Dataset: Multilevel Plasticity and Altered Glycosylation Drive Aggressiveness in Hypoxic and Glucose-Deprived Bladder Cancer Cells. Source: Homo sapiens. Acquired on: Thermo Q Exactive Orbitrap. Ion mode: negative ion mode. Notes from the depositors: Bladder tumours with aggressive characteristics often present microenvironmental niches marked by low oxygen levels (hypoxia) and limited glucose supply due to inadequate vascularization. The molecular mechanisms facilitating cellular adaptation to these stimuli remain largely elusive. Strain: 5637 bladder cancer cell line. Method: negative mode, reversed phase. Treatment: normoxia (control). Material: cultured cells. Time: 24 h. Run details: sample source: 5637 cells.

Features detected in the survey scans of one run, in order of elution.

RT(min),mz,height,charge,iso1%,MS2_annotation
0.75,520.9116,9.9e6,-,-,
0.75,536.8857,9.8e6,-,-,
0.75,588.8995,6.8e6,-,-,
0.75,604.8735,6.4e6,-,-,
0.75,394.8919,4.3e6,-,-,
0.75,672.8614,3.7e6,-,-,
0.75,656.8874,3.1e6,-,-,
0.75,462.8802,1.1e6,-,-,
0.75,410.8659,8.7e5,-,-,
0.75,254.9175,8.1e5,-,-,
0.75,241.0923,6.9e5,-,-,
0.76,112.9847,9.1e7,1,2,
0.76,332.9229,1.1e7,-,-,
0.76,400.9104,1.0e7,1,7,
0.76,264.9352,7.3e6,-,-,
0.76,552.8598,4.1e6,-,-,
0.76,484.8721,4.0e6,-,-,
0.76,128.9587,3.5e6,-,-,
0.76,620.8475,3.4e6,-,-,
0.76,173.1040,1.2e6,-,-,
0.76,196.9469,1.0e6,-,-,
0.76,113.9799,8.2e5,-,-,
0.76,334.9200,6.4e5,-,-,
0.79,102.9559,1.2e7,-,-,
0.79,228.0646,6.9e6,-,-,
0.79,164.9566,6.7e6,-,-,
0.81,96.9686,2.9e7,-,-,
0.81,131.0454,6.4e6,-,-,
0.81,104.0343,1.9e6,-,-,
0.81,118.0501,1.7e6,-,-,
0.81,183.9628,1.7e6,-,-,
0.81,132.8670,1.3e6,-,-,
0.81,211.9709,1.0e6,-,-,
0.81,154.0616,9.6e5,-,-,
0.81,134.8642,7.8e5,-,-,
0.83,215.0329,5.8e7,1,6,
0.83,146.0452,4.9e7,1,5,
0.83,132.0294,4.3e7,1,4,
0.83,124.0065,2.1e7,1,3,
0.83,92.9269,2.0e7,-,-,
0.83,168.0426,1.7e7,1,4,
0.83,154.9276,1.7e7,-,-,
0.83,218.0355,1.5e7,-,-,
0.83,94.9240,1.4e7,-,-,
0.83,204.0044,5.4e6,-,-,
0.83,156.9247,5.4e6,-,-,
0.83,181.9657,4.9e6,-,-,
0.83,280.0364,4.7e6,-,-,
0.83,220.0326,4.7e6,-,-,
0.83,189.9887,4.4e6,-,-,
0.83,212.8869,3.7e6,-,-,
0.83,128.0345,3.6e6,1,6,
0.83,195.0510,3.6e6,1,7,
0.83,108.9010,2.9e6,-,-,
0.83,274.8879,2.8e6,-,-,
0.83,130.0614,2.5e6,-,-,
0.83,266.0055,2.2e6,-,-,
0.83,243.9666,2.1e6,-,-,
0.83,80.9737,2.0e6,-,-,
0.83,225.9867,2.0e6,-,-,
0.83,110.8980,2.0e6,-,-,
0.83,88.0393,1.8e6,-,-,
0.83,251.9897,1.8e6,-,-,
0.83,170.9017,1.8e6,-,-,
0.83,322.0455,1.6e6,-,-,
0.83,191.9858,1.4e6,-,-,
0.83,203.7990,1.3e6,-,-,
0.83,395.9541,1.2e6,-,-,
0.83,136.9169,1.2e6,-,-,
0.83,332.8468,1.0e6,-,-,
0.83,102.0550,9.6e5,-,-,
0.83,277.0337,9.4e5,-,-,
0.83,82.9708,8.8e5,-,-,
0.83,166.0383,8.6e5,-,-,
0.83,197.8173,7.8e5,-,-,
0.83,334.8438,7.1e5,-,-,
0.83,234.8692,6.6e5,-,-,
0.83,228.8612,6.6e5,-,-,
0.83,195.8202,6.4e5,-,-,
0.84,96.9685,4.5e7,-,-,
0.84,132.9455,8.5e6,-,-,
0.84,229.0121,5.2e6,-,-,
0.84,308.0995,4.5e6,1,12,C11H18NO9-
0.84,134.9425,2.8e6,-,-,
0.84,259.0231,1.5e6,-,-,
0.84,662.1040,1.3e6,-,-,
0.84,259.8089,1.2e6,-,-,
0.84,540.0552,1.1e6,-,-,
0.84,256.0600,8.8e5,-,-,
0.84,276.8849,8.3e5,-,-,
0.84,720.0633,7.6e5,-,-,
0.84,290.8618,7.4e5,-,-,
0.84,244.0233,7.1e5,-,-,
0.84,185.0221,7.0e5,-,-,
0.84,165.0401,6.6e5,-,-,
0.84,348.8207,6.6e5,-,-,
0.84,698.0808,6.5e5,-,-,
0.86,346.0567,2.8e7,1,11,
0.86,323.0295,1.9e7,1,10,
0.86,444.0342,5.4e6,-,-,
0.86,421.0069,2.8e6,-,-,
0.86,404.0157,2.6e6,-,-,
0.86,191.0195,1.6e6,-,-,
0.86,466.0162,1.6e6,-,-,
0.86,236.0238,9.0e5,-,-,
0.86,380.9883,8.7e5,-,-,
0.86,760.0817,8.2e5,-,-,
0.86,442.9891,7.7e5,-,-,
0.86,406.0127,7.7e5,-,-,
0.86,563.9934,6.5e5,-,-,
0.88,306.0774,1.2e8,-,-,
0.88,133.0134,5.0e7,-,-,C4H5O5-
0.88,135.0303,1.4e7,-,-,
0.88,362.0519,8.6e6,-,-,
0.88,115.0028,3.2e6,-,-,
0.88,111.0190,2.6e6,-,-,
0.88,302.0527,2.5e6,-,-,
0.88,257.8119,1.2e6,-,-,
0.88,365.0514,1.2e6,-,-,
0.88,252.9737,1.1e6,-,-,
0.88,281.0371,9.0e5,-,-,
0.88,342.0453,8.8e5,-,-,
0.88,190.9728,7.7e5,-,-,
0.88,147.0292,6.7e5,-,-,
0.90,89.0233,1.6e7,1,6,
0.90,224.8664,1.2e6,-,-,
0.93,194.9465,7.4e6,-,-,
0.93,216.9285,6.6e6,-,-,
0.93,176.9356,5.4e6,-,-,
0.93,198.9177,2.1e6,-,-,
0.93,222.8425,1.6e6,-,-,
0.93,336.8883,1.6e6,-,-,
0.93,146.8661,1.1e6,-,-,
0.93,144.8690,1.1e6,-,-,
0.93,206.8698,1.0e6,-,-,
0.93,159.8447,1.0e6,-,-,
0.93,146.9824,9.6e5,-,-,
0.93,224.8395,9.4e5,-,-,
0.93,232.9027,9.2e5,-,-,
0.93,208.8669,7.6e5,-,-,
0.93,125.0002,7.3e5,-,-,
0.95,89.0233,2.9e7,1,3,
0.95,78.9579,3.6e6,-,-,
0.95,314.9063,2.3e6,-,-,
0.95,161.8419,2.1e6,1,17,
0.95,565.0495,1.9e6,1,18,Uridine diphosphate glucose; C15H24N2O17P2 [M-H]-
0.95,284.8433,1.2e6,-,-,
0.95,187.0010,9.6e5,-,-,
0.95,87.0077,6.6e5,-,-,
0.97,96.9685,4.6e7,-,-,
0.97,96.9593,1.4e7,-,-,
0.97,606.0764,2.5e6,1,18,
0.97,216.9193,2.3e6,-,-,
0.97,194.9373,7.9e5,-,-,
0.97,404.0447,7.1e5,-,-,
0.99,160.8417,6.7e7,-,-,
0.99,162.8386,6.0e7,-,-,
0.99,164.8356,1.9e7,1,3,
0.99,158.8462,4.2e6,-,-,
0.99,213.8894,1.6e6,-,-,
0.99,215.8864,1.2e6,1,12,
0.99,216.9100,7.3e5,-,-,
1.01,186.8654,1.1e6,-,-,
1.01,154.9183,1.1e6,-,-,
1.01,117.0184,8.8e5,-,-,
1.03,112.9847,2.6e6,-,-,
1.05,119.9461,1.1e6,-,-,
1.07,255.8229,3.8e6,-,-,
1.07,257.8198,3.5e6,-,-,
1.07,259.8170,1.2e6,-,-,
1.07,168.9486,6.8e5,-,-,
1.12,102.9559,8.9e5,-,-,
1.14,179.8416,1.3e6,-,-,
1.14,177.8445,1.3e6,-,-,
1.14,164.9565,9.7e5,-,-,
1.14,159.8596,7.9e5,-,-,
1.16,205.8399,1.1e7,-,-,
1.16,207.8369,1.1e7,-,-,
1.16,209.8339,3.3e6,-,-,
1.16,187.8733,2.3e6,-,-,
1.16,189.8704,1.4e6,-,-,
1.16,161.8493,1.2e6,-,-,
1.16,157.8625,1.2e6,-,-,
1.16,125.8724,1.1e6,-,-,
1.16,163.8464,1.1e6,-,-,
1.16,127.8695,7.1e5,-,-,
1.16,203.8444,6.5e5,-,-,
1.20,215.8687,2.2e6,-,-,
1.20,170.8705,2.0e6,-,-,
1.20,197.9023,1.9e6,-,-,
1.20,164.9268,1.4e6,-,-,
1.20,126.8802,1.4e6,-,-,
1.20,217.8658,1.4e6,-,-,
1.20,219.8457,8.0e5,-,-,
1.22,178.9775,5.7e6,-,-,
1.22,174.9558,3.1e6,1,4,
1.22,207.9312,2.9e6,-,-,
1.22,150.9823,2.6e6,-,-,
1.22,190.9284,2.5e6,-,-,
1.22,146.9380,1.8e6,-,-,
1.22,180.8994,1.5e6,-,-,
1.22,241.8926,6.5e5,-,-,
1.27,89.0232,1.8e7,-,-,
1.29,89.0233,1.2e8,1,3,
1.29,306.0775,8.3e7,1,11,
1.29,135.0305,4.1e7,1,6,C5H3N4O-
1.29,346.0569,1.7e7,1,10,C10H13N5O7P-
1.29,151.0255,1.2e7,1,6,
1.29,231.9679,8.4e6,-,-,
1.29,320.0633,7.4e6,1,12,C11H14NO10-
1.29,362.0520,7.2e6,1,11,
1.29,323.0295,7.2e6,1,9,
1.29,203.0142,6.6e6,-,-,
1.29,347.0410,6.3e6,1,11,
1.29,128.0345,6.2e6,-,-,
1.29,111.0191,5.4e6,1,3,
1.29,201.0380,4.0e6,-,-,
1.29,279.0398,3.9e6,-,-,
1.29,328.0595,3.4e6,1,11,
1.29,302.0528,3.0e6,-,-,C11H12NO9-
1.29,213.8894,2.9e6,-,-,
1.29,358.9894,2.6e6,-,-,
1.29,359.9973,2.5e6,1,10,
1.29,232.9760,2.2e6,-,-,
1.29,404.0448,2.0e6,-,-,
1.29,215.8865,1.7e6,-,-,
1.29,147.0293,1.6e6,-,-,
1.29,662.1045,1.4e6,1,27,
1.29,307.0357,1.4e6,-,-,
1.29,281.0369,1.2e6,-,-,
1.29,420.0677,1.1e6,-,-,
1.29,243.0628,1.1e6,-,-,
1.29,395.9737,1.1e6,-,-,
1.29,171.0075,1.1e6,-,-,
1.29,187.0012,9.9e5,-,-,
1.29,434.0564,8.8e5,-,-,
1.29,404.0549,8.7e5,-,-,
1.29,272.0906,8.6e5,-,-,
1.29,267.9452,8.6e5,-,-,
1.29,321.0506,8.2e5,-,-,
1.29,540.0557,7.4e5,-,-,
1.29,233.9473,7.1e5,-,-,
1.31,178.9202,4.5e6,1,3,
1.31,214.8973,2.7e6,-,-,
1.31,188.9490,1.7e6,-,-,
1.31,216.8943,1.6e6,-,-,
1.31,180.0664,1.6e6,-,-,
1.31,146.9824,1.3e6,-,-,
1.31,174.0017,8.3e5,-,-,
1.31,208.9834,8.1e5,-,-,
1.31,263.0094,7.9e5,-,-,
1.33,176.9983,1.3e6,-,-,
1.33,218.9826,1.1e6,-,-,
1.33,157.0114,9.7e5,-,-,
1.33,241.9166,8.4e5,-,-,
1.35,115.0028,2.9e6,1,5,
1.40,197.8080,2.9e6,-,-,
1.40,205.8399,2.8e6,-,-,
1.40,207.8369,2.7e6,-,-,
1.40,195.8109,2.3e6,-,-,
1.40,199.8050,1.4e6,-,-,
1.40,187.8730,9.3e5,-,-,
1.40,209.8340,8.3e5,-,-,
1.42,170.8705,1.9e6,-,-,
1.42,215.8688,9.0e5,-,-,
1.44,172.8676,1.2e6,-,-,
1.46,130.0866,7.5e6,1,7,
1.46,117.0185,5.1e6,1,5,
1.46,303.0512,1.5e6,-,-,
1.46,276.0185,1.5e6,1,8,
1.46,330.0704,1.3e6,-,-,
1.46,260.0461,7.7e5,-,-,
1.46,265.9898,6.6e5,-,-,
1.46,198.0748,6.5e5,-,-,
1.48,267.0744,1.6e7,1,11,
1.48,282.0854,7.1e5,-,-,
1.61,207.9313,3.2e6,-,-,
1.61,179.9360,7.0e5,-,-,
1.72,131.0343,1.1e6,-,-,
1.72,232.0596,9.1e5,-,-,C9H11NO2 [M-H+HCOONa]-
1.72,261.0559,6.4e5,-,-,
1.75,164.0713,1.6e7,1,10,
1.75,310.0031,2.0e6,1,13,
1.75,294.0307,1.0e6,-,-,
1.75,299.9742,6.4e5,-,-,
1.79,115.0392,8.3e5,-,-,
1.81,218.1036,1.4e7,1,10,pantothenic acid; C9H17NO5 [M-H]-
1.88,196.8942,9.0e5,-,-,
1.92,239.9038,9.3e5,-,-,
1.94,307.8570,7.8e5,-,-,
1.97,342.0888,1.6e6,-,-,
1.99,150.9823,7.7e6,1,3,
1.99,203.0825,6.4e6,1,12,Tryptophan; C11H12N2O2 [M-H]-
1.99,350.9255,1.9e6,-,-,
1.99,206.9728,1.8e6,1,5,
1.99,333.9354,1.8e6,-,-,
1.99,323.9064,1.4e6,-,-,
1.99,332.0134,1.2e6,-,-,
1.99,360.9544,1.2e6,-,-,
1.99,286.0077,1.2e6,-,-,
1.99,325.9035,1.2e6,1,13,
1.99,352.9224,1.1e6,-,-,
1.99,335.9324,1.1e6,-,-,
1.99,304.0183,9.6e5,-,-,
2.01,198.0327,6.6e7,1,10,
2.01,178.9775,2.1e7,1,3,
2.01,343.9640,5.1e6,1,13,
2.01,327.9917,2.5e6,1,13,
2.01,266.0210,1.9e6,-,-,
2.01,181.0059,1.0e6,-,-,
2.01,342.9562,9.9e5,-,-,
2.01,162.0556,8.0e5,-,-,
2.01,342.9671,7.0e5,-,-,
2.03,145.0500,1.1e7,1,7,C6H9O4-
2.03,244.9760,8.2e5,-,-,
2.14,146.9380,5.4e6,-,-,
2.14,149.0272,8.5e5,-,-,
2.21,190.0542,1.1e6,-,-,
2.31,129.0550,9.6e5,-,-,
2.31,289.1026,7.6e5,-,-,
2.36,159.0658,1.9e6,-,-,
2.40,178.0507,6.3e6,1,9,
2.40,165.0189,2.2e6,1,8,
2.53,186.1134,3.3e6,-,-,C9H16NO3-
2.60,209.0457,8.3e6,1,11,C10H9O5-
2.64,192.0665,3.1e6,1,11,
2.69,131.0706,9.4e5,-,-,
2.71,173.0816,1.2e7,1,9,Suberic acid; C8H14O4 [M-H]-
2.71,273.0077,8.6e5,-,-,
2.78,159.1022,1.4e6,-,-,
2.86,195.9679,8.0e5,-,-,
2.88,307.1133,1.4e6,1,16,
2.88,171.0660,1.1e6,1,10,
2.93,353.0502,2.3e6,1,20,
3.04,157.0865,9.7e5,1,8,
3.17,187.0974,1.5e7,1,10,
3.17,226.0280,1.9e6,1,10,
3.17,287.0233,9.7e5,-,-,
3.21,250.9083,1.1e6,-,-,
3.26,240.0439,1.2e6,-,-,
3.28,228.9606,5.8e6,-,-,
3.28,256.9558,1.7e6,-,-,
3.34,214.1451,1.8e6,1,11,
3.41,145.0864,3.7e6,1,8,
3.43,121.0287,1.4e6,1,9,
3.60,182.9884,3.6e7,1,3,C3HF6O2-
3.60,112.9847,1.5e7,1,2,
3.60,228.9944,6.9e6,1,5,
3.60,245.9848,3.5e6,1,3,
3.60,132.9911,1.5e6,-,-,
3.60,366.9857,1.2e6,1,10,
3.60,296.9824,1.0e6,-,-,
3.69,201.1132,1.5e6,-,-,
3.71,230.1401,2.0e6,1,13,
3.71,159.1022,1.9e6,1,9,
3.71,171.1023,1.1e6,1,9,
3.75,168.1026,1.1e6,-,-,
3.78,138.0190,1.5e6,1,7,
3.84,228.1609,2.7e6,1,12,
3.88,239.0930,6.7e5,-,-,
3.91,325.8550,7.2e5,-,-,
4.06,192.0487,3.0e6,1,10,
4.06,333.0926,3.0e6,1,16,Penicillin G; C16H18N2O4S [M-H]-
4.10,306.9385,7.3e5,-,-,
4.15,308.8648,1.8e6,-,-,
4.15,337.8777,7.8e5,-,-,
4.17,190.9283,8.5e6,-,-,
4.17,240.9114,3.4e6,-,-,
4.17,320.8873,3.0e6,-,-,
4.17,103.9193,1.3e6,-,-,
4.17,159.1022,9.2e5,-,-,
4.19,102.9478,1.4e6,-,-,
4.19,310.8585,6.9e5,-,-,
4.26,215.1290,1.3e6,-,-,
4.26,211.0977,1.1e6,1,13,
4.36,183.0045,7.9e5,-,-,
4.39,242.1767,1.9e7,1,14,
4.39,342.1019,7.9e5,1,16,
4.43,171.1023,2.3e6,1,11,
4.54,401.0891,1.0e6,1,21,
4.58,152.0348,6.7e5,-,-,
4.67,146.9380,7.2e6,1,3,
4.69,351.2189,1.0e6,1,21,
4.91,251.0964,3.8e6,1,11,
4.95,173.1180,1.1e6,-,-,
5.04,236.9796,1.1e6,1,7,
5.06,183.1024,8.0e5,-,-,
5.08,209.0854,2.1e6,1,9,
5.11,221.0821,1.6e6,1,11,
5.19,194.9053,7.7e5,-,-,
5.21,104.9271,7.7e5,-,-,
5.24,484.2696,1.7e7,1,23,
5.24,501.2600,1.4e6,-,-,
5.24,122.8933,1.2e6,-,-,
5.24,474.2409,1.1e6,-,-,
5.24,630.2007,8.1e5,-,-,
5.26,214.8802,1.6e7,1,4,
5.26,241.8995,7.0e6,-,-,
5.26,224.9091,6.4e6,-,-,
5.26,168.8867,3.0e6,1,3,
